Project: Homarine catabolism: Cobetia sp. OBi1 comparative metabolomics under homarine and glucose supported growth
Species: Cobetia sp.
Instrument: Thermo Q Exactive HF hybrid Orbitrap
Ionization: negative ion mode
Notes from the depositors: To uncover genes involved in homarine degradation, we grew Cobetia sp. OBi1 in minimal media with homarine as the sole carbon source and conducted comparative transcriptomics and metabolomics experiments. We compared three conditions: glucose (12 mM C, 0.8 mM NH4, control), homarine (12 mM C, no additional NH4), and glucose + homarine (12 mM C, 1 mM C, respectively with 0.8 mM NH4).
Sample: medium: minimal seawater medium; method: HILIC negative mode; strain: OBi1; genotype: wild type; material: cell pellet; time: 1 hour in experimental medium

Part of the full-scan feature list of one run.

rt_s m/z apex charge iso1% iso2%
1004 91.029 5.9e5 - - -
1004 131.035 3.2e5 1 8 27
1004 122.035 3.1e5 - - -
1006 96.976 3.0e5 - - -
1007 91.029 6.0e5 - - -
1009 61.987 1.3e6 - - -
1014 244.167 4.0e5 1 14 -
1016 91.029 6.9e5 - - -
1021 96.976 2.9e5 - - -
1023 61.987 1.1e6 - - -
1025 128.034 4.6e5 - - -
1036 65.013 7.8e5 - - -
1038 135.944 5.9e5 - - -
1041 61.987 1.3e6 - - -
1042 91.029 7.5e5 - - -
1043 122.035 3.7e5 - - -
1055 116.927 5.5e5 - - -
1066 100.985 3.8e5 - - -
1069 96.976 2.9e5 - - -
1071 137.940 3.6e5 - - -
1071 122.035 3.0e5 1 5 -
1078 135.944 8.6e5 - - -
1086 61.987 1.2e6 - - -
1088 96.976 3.0e5 - - -
1090 61.987 1.3e6 - - -
1091 82.029 3.9e5 - - -
1093 91.029 8.1e5 - - -
1093 92.024 5.8e5 1 6 -
1093 136.051 5.1e5 1 9 -
1093 122.035 4.1e5 1 5 -
1093 120.056 3.9e5 - - -
1093 131.035 3.5e5 - - -
1093 105.045 3.5e5 - - -
1093 107.024 3.1e5 - - -
1100 122.035 3.3e5 - - -
1106 134.894 4.2e5 - - -
1106 98.966 3.9e5 - - -
1121 91.029 5.3e5 - - -
1121 95.979 4.2e5 - - -
1127 128.034 3.2e5 - - -
1134 61.987 1.1e6 - - -
1135 116.928 6.4e5 - - -
1135 134.894 3.5e5 - - -
1137 183.112 7.8e5 - - -
1138 95.979 4.0e5 - - -
1143 91.029 4.9e5 - - -
1147 91.029 5.1e5 - - -
1154 91.029 7.2e5 - - -
1154 122.035 4.0e5 - - -
1155 61.987 1.2e6 - - -
1156 95.979 4.1e5 - - -
1160 61.987 1.4e6 - - -
1161 96.969 4.6e5 - - -
1165 95.979 3.9e5 - - -
1166 61.987 1.2e6 - - -
1166 96.969 4.2e5 - - -
1175 91.029 6.7e5 - - -
1175 122.035 3.2e5 - - -
1181 95.979 4.3e5 - - -
1181 96.976 2.9e5 - - -
1183 116.928 6.9e5 - - -
1183 96.969 5.0e5 - - -
1187 100.985 3.8e5 - - -
1189 92.024 4.0e5 - - -
1195 91.029 6.5e5 - - -
1195 122.035 3.5e5 - - -
1200 100.985 3.7e5 - - -
1201 61.987 1.1e6 - - -
1203 65.013 5.7e5 - - -
1203 136.051 4.9e5 - - -
1203 122.035 4.6e5 - - -
1203 107.024 3.0e5 - - -
1205 61.987 1.1e6 - - -
1206 86.024 3.0e5 - - -
1215 92.024 5.8e5 - - -
1223 136.051 4.9e5 - - -
1224 61.001 3.5e5 - - -
1225 61.987 1.4e6 - - -
1225 80.964 1.3e6 - - -
1225 100.985 4.2e5 - - -
1226 116.927 4.7e5 - - -
1227 118.040 3.1e5 - - -
1228 136.051 6.1e5 - - -
1228 122.035 5.8e5 - - -
1228 95.979 4.1e5 - - -
1228 98.024 3.5e5 - - -
1228 82.040 3.4e5 - - -
1228 76.987 3.0e5 - - -
1235 96.969 4.1e5 - - -
1235 96.976 3.0e5 - - -
1240 122.035 5.8e5 - - -
1240 108.019 3.3e5 - - -
1244 61.987 1.4e6 - - -
1246 122.035 6.9e5 - - -
1246 136.051 6.9e5 - - -
1246 95.024 5.3e5 - - -
1246 134.035 5.3e5 - - -
1246 131.035 5.3e5 1 8 -
1246 120.056 4.8e5 - - -
1246 66.009 4.4e5 - - -
